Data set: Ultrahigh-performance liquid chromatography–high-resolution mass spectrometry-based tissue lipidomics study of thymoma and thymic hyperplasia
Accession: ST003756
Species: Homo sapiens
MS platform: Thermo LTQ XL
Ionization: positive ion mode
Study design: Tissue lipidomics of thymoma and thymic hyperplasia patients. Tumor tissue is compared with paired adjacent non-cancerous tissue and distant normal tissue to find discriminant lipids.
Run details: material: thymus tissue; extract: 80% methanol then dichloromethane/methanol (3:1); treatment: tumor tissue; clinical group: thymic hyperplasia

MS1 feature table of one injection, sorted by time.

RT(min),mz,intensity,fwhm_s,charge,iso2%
16.80,900.733,2.4e4,14,-,-
16.80,874.491,2.4e4,5,2,-
16.80,900.941,2.4e4,7,-,-
16.80,849.830,2.1e4,11,-,-
16.80,875.068,1.9e4,5,-,-
16.80,900.679,1.7e4,11,3,-
16.80,857.762,1.5e4,13,-,-
16.81,905.754,9.7e4,16,1,29
16.81,878.811,7.5e4,7,-,-
16.81,199.943,4.3e4,4,-,-
16.81,900.716,3.6e4,11,1,-
16.81,848.695,3.1e4,12,1,-
16.81,875.166,2.2e4,10,-,-
16.81,874.472,2.0e4,5,2,-
16.81,874.464,1.9e4,6,-,-
16.81,1045.853,1.7e4,14,1,-
16.81,883.776,1.6e4,7,-,-
16.83,921.729,9.2e4,16,1,-
16.83,874.697,5.9e4,8,1,-
16.83,930.837,5.6e4,13,-,-
16.83,874.892,4.2e4,8,-,-
16.83,875.060,1.9e4,10,-,-
16.84,880.743,1.2e5,16,1,-
16.84,869.701,4.4e4,17,-,-
16.84,273.494,2.8e4,15,-,-
16.84,918.810,2.4e4,16,1,-
16.84,900.911,1.4e4,10,-,-
16.86,874.951,2.4e4,7,-,-
16.86,874.513,1.9e4,9,2,-
16.86,944.828,1.4e4,14,-,-
16.87,900.765,8.2e4,6,-,-
16.87,102.981,4.2e4,10,-,-
16.87,199.947,3.2e4,11,-,-
16.87,901.881,1.6e4,12,-,-
16.87,822.789,1.5e4,7,-,-
16.90,102.091,1.4e5,200,1,-
16.90,917.834,2.3e4,9,-,-
16.90,875.905,1.7e4,4,-,-
16.90,875.691,1.6e4,7,-,-
16.91,810.755,1.1e5,12,1,-
16.91,849.804,3.4e4,4,-,-
16.91,978.847,1.5e4,5,-,-
16.93,952.832,1.5e5,9,1,21
16.94,914.815,5.9e4,9,1,-
16.94,916.831,4.3e4,7,-,-
16.94,198.075,3.2e4,4,-,-
16.96,812.762,1.5e4,19,-,-
17.02,877.737,3.4e4,11,1,-
17.02,338.331,2.7e4,6,-,-
17.02,903.764,1.9e4,5,1,-
17.02,899.743,1.5e4,6,-,-
17.03,877.852,9.3e4,6,1,-
17.03,903.793,4.7e4,8,1,-
17.03,198.075,4.6e4,5,-,-
17.03,219.203,3.6e4,10,-,-
17.03,799.785,2.1e4,10,-,-
17.03,956.864,2.0e4,14,-,-
17.03,219.454,2.0e4,9,-,-
17.03,966.384,1.7e4,7,-,-
17.03,877.053,1.5e4,7,-,-
17.03,225.958,1.4e4,9,-,-
17.03,877.101,1.4e4,7,2,-
17.05,907.770,8.9e4,16,1,22
17.05,855.742,5.7e4,13,1,-
17.05,199.949,3.1e4,10,-,-
17.05,877.679,2.6e4,8,-,-
17.05,871.716,2.5e4,15,1,-
17.05,577.480,2.3e4,8,-,-
17.05,225.707,2.0e4,10,-,-
17.05,920.827,1.8e4,12,-,-
17.05,946.841,1.5e4,9,-,-
17.06,897.730,1.3e5,13,1,-
17.06,923.745,7.3e4,13,1,-
17.06,876.864,5.4e4,11,1,64
17.06,876.926,3.3e4,8,1,-
17.06,933.855,1.6e4,13,-,-
17.08,198.077,4.6e4,5,-,-
17.08,384.361,2.6e4,9,-,-
17.08,902.879,2.6e4,10,-,-
17.08,876.670,2.2e4,6,-,-
17.08,858.792,2.1e4,7,1,-
17.08,850.845,1.8e4,10,-,-
17.08,902.944,1.7e4,10,-,-
17.09,876.710,2.3e4,10,-,-
17.09,876.651,2.2e4,13,-,-
17.09,877.951,1.7e4,9,-,-
17.09,199.941,1.7e4,7,-,-
17.14,876.772,8.1e4,6,-,-
17.15,198.078,3.4e4,6,-,-
17.17,905.856,2.8e4,7,-,-
17.17,955.851,2.4e4,28,-,-
17.18,916.831,3.7e4,12,1,-
17.18,918.846,2.9e4,15,1,-
17.20,838.787,5.6e4,12,1,15
17.20,876.895,1.5e4,7,1,-
17.21,198.079,2.4e4,8,-,-
17.21,199.949,1.7e4,10,-,-
17.21,876.728,1.6e4,4,-,-
17.23,138.055,1.3e5,24,-,-
17.26,876.850,1.6e4,4,-,-
